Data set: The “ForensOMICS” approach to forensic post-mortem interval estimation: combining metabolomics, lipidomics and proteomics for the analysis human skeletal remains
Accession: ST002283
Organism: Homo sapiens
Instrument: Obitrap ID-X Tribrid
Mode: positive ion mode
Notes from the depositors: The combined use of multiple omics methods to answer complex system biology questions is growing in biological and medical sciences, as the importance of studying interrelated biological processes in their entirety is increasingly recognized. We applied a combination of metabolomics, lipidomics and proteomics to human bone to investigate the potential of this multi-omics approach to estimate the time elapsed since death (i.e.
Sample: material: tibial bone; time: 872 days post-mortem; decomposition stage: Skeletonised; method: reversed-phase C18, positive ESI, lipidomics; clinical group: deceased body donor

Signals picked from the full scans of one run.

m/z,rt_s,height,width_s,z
965.7074,441,2.5e6,20,-
923.6930,441,2.1e6,21,-
902.1259,441,2.1e6,3,-
1050.8523,441,1.7e6,7,-
996.8080,441,1.5e6,22,1
796.6657,441,1.5e6,12,1
1185.8478,441,1.3e6,3,-
945.6506,441,1.2e6,4,-
834.6104,441,1.0e6,15,-
1170.8553,441,1.0e6,14,-
910.1233,441,9.7e5,4,-
651.1213,441,8.6e5,14,-
722.5563,441,8.0e5,7,-
797.9987,441,7.4e5,14,-
968.1655,441,7.4e5,30,-
656.5309,441,7.3e5,13,-
627.4361,441,6.9e5,7,-
708.5114,441,6.8e5,10,-
682.5616,441,6.0e5,6,-
933.7192,441,6.0e5,6,-
790.5570,444,8.4e5,5,-
538.5192,444,7.5e5,5,-
829.6157,445,7.1e5,12,-
757.0356,446,6.0e5,4,-
627.1026,446,5.8e5,4,-
1001.8075,446,5.7e5,5,-
831.6316,446,5.7e5,4,-
924.6400,447,6.6e5,10,-
804.6021,447,6.3e5,14,-
895.6625,448,9.6e5,30,-
1126.8297,448,9.4e5,18,-
767.6210,448,8.0e5,28,-
537.6766,448,7.8e5,17,-
735.0226,448,6.8e5,19,-
536.4033,448,6.4e5,10,-
1043.7695,448,6.4e5,3,-
984.8037,450,1.8e6,25,-
684.5626,450,1.5e6,11,-
764.6011,450,1.2e6,11,1
827.6411,450,9.3e5,8,-
